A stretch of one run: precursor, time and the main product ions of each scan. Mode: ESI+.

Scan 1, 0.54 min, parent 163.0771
peaks:
- mz: 163.0740
  intensity: 100
- mz: 105.0320
  intensity: 47
- mz: 160.0718
  intensity: 10
- mz: 132.0403
  intensity: 8
- mz: 104.0497
  intensity: 7
- mz: 151.0244
  intensity: 7
- mz: 127.0735
  intensity: 6
- mz: 139.9812
  intensity: 5

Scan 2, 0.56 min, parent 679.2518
peaks:
- mz: 365.1349
  intensity: 100
- mz: 337.1068
  intensity: 58
- mz: 366.1401
  intensity: 18
- mz: 338.0999
  intensity: 10
- mz: 149.0573
  intensity: 5
- mz: 449.4626
  intensity: 3
- mz: 454.9285
  intensity: 3
- mz: 612.1871
  intensity: 3
- mz: 618.5388
  intensity: 3
- mz: 366.1951
  intensity: 2
- mz: 349.0578
  intensity: 2
- mz: 364.6970
  intensity: 2
- mz: 424.9885
  intensity: 2
- mz: 199.0906
  intensity: 2
- mz: 367.1349
  intensity: 2
- mz: 338.1732
  intensity: 2
- mz: 413.0024
  intensity: 2

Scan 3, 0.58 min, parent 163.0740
peaks:
- mz: 105.0326
  intensity: 100
- mz: 163.0755
  intensity: 80
- mz: 138.9858
  intensity: 16
- mz: 85.0641
  intensity: 11
- mz: 95.0484
  intensity: 10
- mz: 145.0337
  intensity: 10
- mz: 134.9747
  intensity: 9
- mz: 152.0091
  intensity: 7
- mz: 145.0830
  intensity: 6

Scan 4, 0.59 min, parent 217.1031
peaks:
- mz: 217.1040
  intensity: 100
- mz: 105.0326
  intensity: 14
- mz: 215.0229
  intensity: 11
- mz: 197.0080
  intensity: 4
- mz: 124.0765
  intensity: 3
- mz: 118.9254
  intensity: 3
- mz: 136.0765
  intensity: 2
- mz: 132.1026
  intensity: 2
- mz: 94.0269
  intensity: 2
- mz: 158.0434
  intensity: 2
- mz: 160.9882
  intensity: 2
- mz: 194.0955
  intensity: 2
- mz: 200.1596
  intensity: 2
- mz: 209.0647
  intensity: 2
- mz: 215.0975
  intensity: 2
- mz: 96.9383
  intensity: 2
- mz: 176.9916
  intensity: 2
- mz: 192.9820
  intensity: 2
- mz: 145.0710
  intensity: 2
- mz: 174.9765
  intensity: 2
- mz: 215.1286
  intensity: 2

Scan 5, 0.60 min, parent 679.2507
peaks:
- mz: 365.1360
  intensity: 100
- mz: 337.1046
  intensity: 54
- mz: 366.1412
  intensity: 17
- mz: 338.1122
  intensity: 9
- mz: 367.1401
  intensity: 6
- mz: 366.1083
  intensity: 5
- mz: 337.0562
  intensity: 5
- mz: 471.0881
  intensity: 4
- mz: 345.0248
  intensity: 4
- mz: 370.1428
  intensity: 4
- mz: 455.3233
  intensity: 4
- mz: 545.9468
  intensity: 4
- mz: 477.0981
  intensity: 3
- mz: 514.3306
  intensity: 3
- mz: 534.2559
  intensity: 3
- mz: 244.0366
  intensity: 3
- mz: 284.0845
  intensity: 3
- mz: 368.1377
  intensity: 3
- mz: 550.1277
  intensity: 3
- mz: 211.0932
  intensity: 3
- mz: 484.4039
  intensity: 3
- mz: 252.1419
  intensity: 2
- mz: 426.0045
  intensity: 2
- mz: 587.0773
  intensity: 2
- mz: 186.1336
  intensity: 2
- mz: 294.9778
  intensity: 2
- mz: 442.9015
  intensity: 2
- mz: 505.1493
  intensity: 2

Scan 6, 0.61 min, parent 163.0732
peaks:
- mz: 163.0758
  intensity: 100
- mz: 105.0356
  intensity: 54
- mz: 127.0752
  intensity: 28
- mz: 106.0354
  intensity: 17
- mz: 118.0437
  intensity: 14
- mz: 118.0627
  intensity: 11
- mz: 113.0402
  intensity: 11
- mz: 122.0570
  intensity: 10
- mz: 151.0637
  intensity: 9
- mz: 137.9863
  intensity: 8
- mz: 145.0873
  intensity: 7
- mz: 140.0027
  intensity: 7
- mz: 141.0481
  intensity: 6

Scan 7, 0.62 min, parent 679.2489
peaks:
- mz: 365.1359
  intensity: 100
- mz: 337.1050
  intensity: 52
- mz: 366.1362
  intensity: 19
- mz: 338.1034
  intensity: 8
- mz: 367.1454
  intensity: 6
- mz: 490.9702
  intensity: 3
- mz: 264.0747
  intensity: 3
- mz: 346.9130
  intensity: 3
- mz: 431.0004
  intensity: 3
- mz: 365.0277
  intensity: 3
- mz: 341.0373
  intensity: 3
- mz: 298.1026
  intensity: 2
- mz: 463.9833
  intensity: 2
- mz: 369.0450
  intensity: 2
- mz: 437.5087
  intensity: 2
- mz: 293.1121
  intensity: 2
- mz: 477.0407
  intensity: 2
- mz: 486.7948
  intensity: 2
- mz: 237.0730
  intensity: 2
- mz: 561.9905
  intensity: 2
- mz: 364.9447
  intensity: 2
- mz: 559.5619
  intensity: 2

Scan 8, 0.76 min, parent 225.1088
peaks:
- mz: 225.1069
  intensity: 100
- mz: 206.0842
  intensity: 10
- mz: 159.9677
  intensity: 10
- mz: 173.0530
  intensity: 9
- mz: 105.0334
  intensity: 9
- mz: 182.0333
  intensity: 8
- mz: 185.0421
  intensity: 8
- mz: 208.1049
  intensity: 8
- mz: 207.1382
  intensity: 8
- mz: 105.0188
  intensity: 8
- mz: 134.9768
  intensity: 8
- mz: 183.0614
  intensity: 8
- mz: 100.0778
  intensity: 7
- mz: 213.0491
  intensity: 7
- mz: 219.9473
  intensity: 7
- mz: 177.0441
  intensity: 6
- mz: 214.0511
  intensity: 6
- mz: 146.1028
  intensity: 6
- mz: 149.9760
  intensity: 6
- mz: 181.0355
  intensity: 6
- mz: 106.0394
  intensity: 5
- mz: 137.0626
  intensity: 5
- mz: 143.9559
  intensity: 5
- mz: 183.9886
  intensity: 5
- mz: 195.0021
  intensity: 5
- mz: 126.0551
  intensity: 5
- mz: 172.9563
  intensity: 5
- mz: 166.0848
  intensity: 5

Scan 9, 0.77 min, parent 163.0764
peaks:
- mz: 163.0743
  intensity: 100
- mz: 105.0324
  intensity: 30
- mz: 148.0324
  intensity: 10
- mz: 151.0393
  intensity: 10
- mz: 106.0334
  intensity: 6
- mz: 118.9688
  intensity: 6
- mz: 107.0837
  intensity: 6
- mz: 111.9874
  intensity: 5
- mz: 121.0392
  intensity: 5
- mz: 97.0659
  intensity: 4
- mz: 160.0414
  intensity: 4

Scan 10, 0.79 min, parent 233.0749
peaks:
- mz: 233.0760
  intensity: 100
- mz: 190.9895
  intensity: 9
- mz: 209.0599
  intensity: 9
- mz: 209.0808
  intensity: 8
- mz: 168.9863
  intensity: 8
- mz: 200.0589
  intensity: 7
- mz: 218.0734
  intensity: 7
- mz: 229.9922
  intensity: 7
- mz: 133.0744
  intensity: 6
- mz: 121.0666
  intensity: 6
- mz: 139.0661
  intensity: 6
- mz: 151.0755
  intensity: 6
- mz: 199.0929
  intensity: 6
- mz: 105.0458
  intensity: 5
- mz: 173.0127
  intensity: 5
- mz: 181.0066
  intensity: 5
- mz: 128.0808
  intensity: 5
- mz: 224.1020
  intensity: 5
- mz: 136.0594
  intensity: 5
- mz: 197.0167
  intensity: 5
- mz: 105.0338
  intensity: 4
- mz: 163.0271
  intensity: 4
- mz: 217.1922
  intensity: 4
- mz: 185.1627
  intensity: 4
- mz: 191.0160
  intensity: 4
- mz: 187.9868
  intensity: 4
- mz: 155.0606
  intensity: 4
- mz: 196.9859
  intensity: 4

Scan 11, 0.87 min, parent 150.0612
peaks:
- mz: 105.0314
  intensity: 100
- mz: 150.0614
  intensity: 57
- mz: 132.0069
  intensity: 12
- mz: 128.0394
  intensity: 8
- mz: 122.0215
  intensity: 7
- mz: 123.0796
  intensity: 6
- mz: 89.0606
  intensity: 6
- mz: 102.9702
  intensity: 6
- mz: 131.0906
  intensity: 5
- mz: 77.0368
  intensity: 4

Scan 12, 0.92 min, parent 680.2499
peaks:
- mz: 365.1352
  intensity: 100
- mz: 337.1058
  intensity: 58
- mz: 366.1319
  intensity: 15
- mz: 338.1043
  intensity: 10
- mz: 367.1371
  intensity: 5
- mz: 344.0905
  intensity: 4
- mz: 339.1105
  intensity: 4
- mz: 370.9437
  intensity: 3
- mz: 502.5584
  intensity: 3
- mz: 383.0876
  intensity: 3
- mz: 597.0202
  intensity: 3
- mz: 364.2795
  intensity: 3
- mz: 244.0981
  intensity: 2
- mz: 379.0935
  intensity: 2
- mz: 459.7856
  intensity: 2
- mz: 557.9161
  intensity: 2
- mz: 367.1101
  intensity: 2
- mz: 462.4404
  intensity: 2
- mz: 518.1652
  intensity: 2
- mz: 338.8330
  intensity: 2
- mz: 389.0889
  intensity: 2
- mz: 425.9514
  intensity: 2
- mz: 538.9860
  intensity: 2
- mz: 677.1941
  intensity: 2
- mz: 353.8827
  intensity: 2
- mz: 439.0480
  intensity: 2
- mz: 499.0449
  intensity: 2

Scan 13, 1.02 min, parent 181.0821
peaks:
- mz: 181.0844
  intensity: 100
- mz: 159.9649
  intensity: 62
- mz: 109.0415
  intensity: 36
- mz: 125.0978
  intensity: 34
- mz: 171.0825
  intensity: 29
- mz: 141.9561
  intensity: 26
- mz: 158.0620
  intensity: 21
- mz: 149.0278
  intensity: 18
- mz: 164.0701
  intensity: 17
- mz: 160.0291
  intensity: 16
- mz: 149.9855
  intensity: 15
- mz: 162.0780
  intensity: 14
- mz: 162.0577
  intensity: 14
- mz: 169.9164
  intensity: 12
- mz: 113.9612
  intensity: 12
- mz: 177.9477
  intensity: 12
- mz: 84.9586
  intensity: 11
- mz: 90.9483
  intensity: 11

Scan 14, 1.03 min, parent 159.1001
peaks:
- mz: 141.0895
  intensity: 100
- mz: 97.0660
  intensity: 31
- mz: 128.9508
  intensity: 14
- mz: 106.9881
  intensity: 13
- mz: 159.0969
  intensity: 11
- mz: 146.9603
  intensity: 8
- mz: 90.9463
  intensity: 8
- mz: 113.9642
  intensity: 7
- mz: 143.0155
  intensity: 7
- mz: 114.9735
  intensity: 7
- mz: 130.0630
  intensity: 6
- mz: 111.9661
  intensity: 5
- mz: 115.9769
  intensity: 5
- mz: 154.9453
  intensity: 5

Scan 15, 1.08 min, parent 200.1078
peaks:
- mz: 200.1086
  intensity: 100
- mz: 107.0485
  intensity: 17
- mz: 158.9678
  intensity: 16
- mz: 176.9700
  intensity: 16
- mz: 189.0694
  intensity: 11
- mz: 156.9278
  intensity: 10
- mz: 127.0435
  intensity: 9
- mz: 171.0809
  intensity: 9
- mz: 184.0354
  intensity: 8
- mz: 188.0511
  intensity: 8
- mz: 147.0303
  intensity: 8
- mz: 149.0130
  intensity: 8
- mz: 99.0360
  intensity: 7
- mz: 158.0471
  intensity: 7
- mz: 146.9595
  intensity: 6
- mz: 85.0675
  intensity: 6
- mz: 143.0224
  intensity: 6
- mz: 174.9753
  intensity: 6

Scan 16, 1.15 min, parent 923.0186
peaks:
- mz: 923.0153
  intensity: 100
- mz: 789.9948
  intensity: 64
- mz: 677.9754
  intensity: 42
- mz: 247.9296
  intensity: 24
- mz: 321.9273
  intensity: 24
- mz: 565.9678
  intensity: 20
- mz: 678.9796
  intensity: 16
- mz: 245.9366
  intensity: 12
- mz: 341.9322
  intensity: 11
- mz: 657.9731
  intensity: 10
- mz: 319.9336
  intensity: 9
- mz: 254.9708
  intensity: 9
- mz: 431.9514
  intensity: 9
- mz: 451.9517
  intensity: 8
- mz: 299.9259
  intensity: 7
- mz: 227.9243
  intensity: 7
- mz: 229.9187
  intensity: 7
- mz: 563.9548
  intensity: 7
- mz: 248.9182
  intensity: 6
- mz: 453.9384
  intensity: 6
- mz: 359.9496
  intensity: 6
- mz: 433.9360
  intensity: 6
- mz: 339.9352
  intensity: 6
- mz: 256.9683
  intensity: 6
- mz: 770.9693
  intensity: 6
- mz: 317.9372
  intensity: 5
- mz: 675.9717
  intensity: 5
- mz: 762.2605
  intensity: 5

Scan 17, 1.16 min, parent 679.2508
peaks:
- mz: 365.1354
  intensity: 100
- mz: 337.1034
  intensity: 49
- mz: 366.1393
  intensity: 29
- mz: 338.1056
  intensity: 13
- mz: 269.0069
  intensity: 2
- mz: 549.0416
  intensity: 2
- mz: 160.1112
  intensity: 2
- mz: 326.8972
  intensity: 2

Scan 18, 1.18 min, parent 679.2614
peaks:
- mz: 365.1360
  intensity: 100
- mz: 337.1066
  intensity: 53
- mz: 338.1058
  intensity: 20
- mz: 366.1369
  intensity: 18
- mz: 211.0003
  intensity: 3
- mz: 367.1644
  intensity: 3
- mz: 365.8527
  intensity: 3
- mz: 394.3885
  intensity: 3
- mz: 541.5881
  intensity: 3
- mz: 367.1366
  intensity: 3
- mz: 365.3527
  intensity: 3
- mz: 535.9507
  intensity: 3
- mz: 337.0491
  intensity: 3
- mz: 608.9302
  intensity: 2
- mz: 660.2490
  intensity: 2
- mz: 261.1371
  intensity: 2
- mz: 418.9392
  intensity: 2
- mz: 465.6600
  intensity: 2
- mz: 626.8739
  intensity: 2
- mz: 331.0047
  intensity: 2
- mz: 386.9662
  intensity: 2
- mz: 550.9705
  intensity: 2

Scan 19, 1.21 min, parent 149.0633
peaks:
- mz: 105.0329
  intensity: 100
- mz: 134.0408
  intensity: 10
- mz: 139.9866
  intensity: 8
- mz: 95.0471
  intensity: 7
- mz: 122.0175
  intensity: 7
- mz: 81.0691
  intensity: 6
- mz: 120.0762
  intensity: 6
- mz: 128.0113
  intensity: 6
- mz: 139.0232
  intensity: 6

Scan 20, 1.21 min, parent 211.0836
peaks:
- mz: 149.0587
  intensity: 100
- mz: 105.0341
  intensity: 45
- mz: 211.0825
  intensity: 27
- mz: 154.0614
  intensity: 12
- mz: 179.0548
  intensity: 10
- mz: 143.0385
  intensity: 9
- mz: 155.0683
  intensity: 7
- mz: 164.9470
  intensity: 7
- mz: 97.9917
  intensity: 7
- mz: 143.9957
  intensity: 6
- mz: 193.1145
  intensity: 6
- mz: 95.0400
  intensity: 6
- mz: 177.0407
  intensity: 6
- mz: 177.1301
  intensity: 6
- mz: 196.0562
  intensity: 6
- mz: 81.0689
  intensity: 6
- mz: 164.9823
  intensity: 6
- mz: 194.0858
  intensity: 6
- mz: 157.9898
  intensity: 5
- mz: 195.1256
  intensity: 5
- mz: 189.0135
  intensity: 4

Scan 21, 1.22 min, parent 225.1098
peaks:
- mz: 225.1101
  intensity: 100
- mz: 117.9789
  intensity: 14
- mz: 204.9790
  intensity: 14
- mz: 159.9692
  intensity: 13
- mz: 178.0749
  intensity: 12
- mz: 212.9981
  intensity: 10
- mz: 179.0708
  intensity: 10
- mz: 181.0381
  intensity: 10
- mz: 129.1419
  intensity: 10
- mz: 177.9983
  intensity: 9
- mz: 184.9764
  intensity: 9
- mz: 170.9618
  intensity: 9
- mz: 213.9951
  intensity: 8
- mz: 129.9949
  intensity: 7
- mz: 155.0874
  intensity: 7
- mz: 208.1066
  intensity: 7
- mz: 115.0317
  intensity: 6
- mz: 131.9735
  intensity: 6
- mz: 206.0445
  intensity: 6
- mz: 106.0378
  intensity: 6
- mz: 190.1310
  intensity: 5
- mz: 202.0136
  intensity: 5

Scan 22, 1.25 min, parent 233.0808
peaks:
- mz: 233.0780
  intensity: 100
- mz: 215.0204
  intensity: 19
- mz: 209.0656
  intensity: 17
- mz: 105.0355
  intensity: 11
- mz: 97.0670
  intensity: 7
- mz: 197.0101
  intensity: 6
- mz: 95.0505
  intensity: 5
- mz: 188.9315
  intensity: 5
- mz: 160.9884
  intensity: 5
- mz: 172.0394
  intensity: 5
- mz: 207.0323
  intensity: 5
- mz: 217.1246
  intensity: 5
- mz: 209.0286
  intensity: 5
- mz: 128.0702
  intensity: 4
- mz: 193.9267
  intensity: 4
- mz: 149.0089
  intensity: 4
- mz: 189.0232
  intensity: 4
- mz: 209.9456
  intensity: 4
- mz: 191.0399
  intensity: 4
- mz: 144.0429
  intensity: 3
- mz: 192.8924
  intensity: 3
- mz: 178.9998
  intensity: 3

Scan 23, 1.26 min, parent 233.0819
peaks:
- mz: 233.0780
  intensity: 100
- mz: 179.0016
  intensity: 11
- mz: 187.0955
  intensity: 8
- mz: 208.7645
  intensity: 7
- mz: 204.0169
  intensity: 7
- mz: 181.1404
  intensity: 5
- mz: 215.0219
  intensity: 5
- mz: 217.0280
  intensity: 5
- mz: 110.0697
  intensity: 5
- mz: 213.0410
  intensity: 5
- mz: 117.0897
  intensity: 5
- mz: 181.0026
  intensity: 4
- mz: 173.1117
  intensity: 4
- mz: 209.0406
  intensity: 4
- mz: 165.0186
  intensity: 4
- mz: 183.0398
  intensity: 4
- mz: 209.0653
  intensity: 4
- mz: 221.9759
  intensity: 4
- mz: 119.0073
  intensity: 4
- mz: 164.9844
  intensity: 4
- mz: 202.0291
  intensity: 4
- mz: 227.9562
  intensity: 3
- mz: 188.1105
  intensity: 3
- mz: 194.0254
  intensity: 3

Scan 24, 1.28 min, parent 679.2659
peaks:
- mz: 365.1347
  intensity: 100
- mz: 337.1031
  intensity: 47
- mz: 366.1426
  intensity: 25
- mz: 338.1108
  intensity: 12
- mz: 367.1430
  intensity: 5
- mz: 339.1126
  intensity: 2
- mz: 466.4177
  intensity: 2
- mz: 481.5584
  intensity: 2
- mz: 502.9732
  intensity: 2

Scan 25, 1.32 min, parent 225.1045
peaks:
- mz: 182.9571
  intensity: 100
- mz: 207.9842
  intensity: 73
- mz: 113.0562
  intensity: 64
- mz: 156.9711
  intensity: 62
- mz: 206.0818
  intensity: 56
- mz: 142.9605
  intensity: 53
- mz: 179.9778
  intensity: 53
- mz: 197.0166
  intensity: 53
- mz: 99.0771
  intensity: 51
- mz: 209.1500
  intensity: 51
- mz: 164.0798
  intensity: 49
- mz: 206.1569
  intensity: 49
- mz: 154.9409
  intensity: 47
- mz: 215.0172
  intensity: 47
- mz: 160.0803
  intensity: 44
- mz: 159.9671
  intensity: 42
- mz: 136.0183
  intensity: 38
- mz: 150.0906
  intensity: 38

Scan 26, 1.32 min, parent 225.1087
peaks:
- mz: 225.1089
  intensity: 100
- mz: 95.0536
  intensity: 7
- mz: 213.9398
  intensity: 6
- mz: 95.0818
  intensity: 6
- mz: 199.0493
  intensity: 6
- mz: 213.0389
  intensity: 6
- mz: 117.9802
  intensity: 5
- mz: 175.0295
  intensity: 5
- mz: 187.0506
  intensity: 5
- mz: 184.1268
  intensity: 5
- mz: 214.0844
  intensity: 5
- mz: 165.0524
  intensity: 5
- mz: 208.1350
  intensity: 4
- mz: 209.0869
  intensity: 4
- mz: 223.1081
  intensity: 4
- mz: 154.9424
  intensity: 4
- mz: 105.0292
  intensity: 4
- mz: 125.0563
  intensity: 4
- mz: 161.9745
  intensity: 4
- mz: 172.9129
  intensity: 4
- mz: 177.9790
  intensity: 3
- mz: 178.9960
  intensity: 3
- mz: 184.0073
  intensity: 3
- mz: 207.0984
  intensity: 3
- mz: 184.9597
  intensity: 3
- mz: 202.9435
  intensity: 3

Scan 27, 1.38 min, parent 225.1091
peaks:
- mz: 225.1086
  intensity: 100
- mz: 113.9637
  intensity: 11
- mz: 195.0175
  intensity: 9
- mz: 145.0990
  intensity: 9
- mz: 200.0359
  intensity: 8
- mz: 137.0951
  intensity: 7
- mz: 154.9228
  intensity: 7
- mz: 182.9771
  intensity: 7
- mz: 200.9707
  intensity: 7
- mz: 109.0703
  intensity: 6
- mz: 105.0296
  intensity: 6
- mz: 95.0856
  intensity: 6
- mz: 106.0360
  intensity: 6
- mz: 160.9769
  intensity: 6
- mz: 183.0348
  intensity: 5
- mz: 164.9518
  intensity: 5
- mz: 210.0647
  intensity: 5
- mz: 207.1348
  intensity: 5
- mz: 159.9662
  intensity: 4

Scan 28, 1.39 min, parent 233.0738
peaks:
- mz: 233.0777
  intensity: 100
- mz: 209.0638
  intensity: 16
- mz: 160.9957
  intensity: 15
- mz: 215.0268
  intensity: 11
- mz: 187.1241
  intensity: 8
- mz: 178.9993
  intensity: 7
- mz: 209.9804
  intensity: 6
- mz: 130.0477
  intensity: 5
- mz: 170.0621
  intensity: 5
- mz: 105.0333
  intensity: 5
- mz: 184.0273
  intensity: 5
- mz: 197.0188
  intensity: 5
- mz: 186.0861
  intensity: 5
- mz: 229.0358
  intensity: 4
- mz: 172.9915
  intensity: 4
- mz: 218.0761
  intensity: 4

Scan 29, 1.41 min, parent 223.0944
peaks:
- mz: 223.0962
  intensity: 100
- mz: 105.0349
  intensity: 36
- mz: 181.0551
  intensity: 14
- mz: 166.1187
  intensity: 10
- mz: 178.9574
  intensity: 10
- mz: 185.0707
  intensity: 9
- mz: 124.0777
  intensity: 9
- mz: 160.8995
  intensity: 9
- mz: 141.9584
  intensity: 9
- mz: 198.9263
  intensity: 8
- mz: 181.0856
  intensity: 8
- mz: 194.1192
  intensity: 7
- mz: 200.9663
  intensity: 7
- mz: 215.0296
  intensity: 7
- mz: 220.0745
  intensity: 7
- mz: 147.1191
  intensity: 7
- mz: 190.9668
  intensity: 7
- mz: 176.0228
  intensity: 6
- mz: 213.9744
  intensity: 6
- mz: 90.9763
  intensity: 5

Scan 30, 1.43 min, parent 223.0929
peaks:
- mz: 223.0916
  intensity: 100
- mz: 105.0323
  intensity: 12
- mz: 113.9943
  intensity: 12
- mz: 177.0086
  intensity: 10
- mz: 145.0932
  intensity: 10
- mz: 191.0533
  intensity: 9
- mz: 201.9985
  intensity: 9
- mz: 215.0184
  intensity: 7
- mz: 217.0660
  intensity: 7
- mz: 170.0980
  intensity: 7
- mz: 191.0206
  intensity: 7
- mz: 174.0720
  intensity: 6
- mz: 184.9789
  intensity: 6
- mz: 141.9560
  intensity: 6
- mz: 172.1146
  intensity: 6
- mz: 120.9559
  intensity: 6
- mz: 165.0580
  intensity: 6
- mz: 172.9525
  intensity: 6
- mz: 216.9675
  intensity: 6
- mz: 106.0359
  intensity: 5
- mz: 126.0433
  intensity: 5
- mz: 197.0135
  intensity: 5
- mz: 147.0773
  intensity: 5
- mz: 145.0162
  intensity: 5
- mz: 183.0995
  intensity: 5
- mz: 121.0641
  intensity: 5
- mz: 149.0098
  intensity: 5
- mz: 191.0953
  intensity: 5

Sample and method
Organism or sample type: Homo sapiens
Instrument: maXis
Preparation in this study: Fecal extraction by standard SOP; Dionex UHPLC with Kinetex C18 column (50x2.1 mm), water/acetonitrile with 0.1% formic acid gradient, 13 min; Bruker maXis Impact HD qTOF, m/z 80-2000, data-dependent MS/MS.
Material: feces
Study: Danone fermentation study
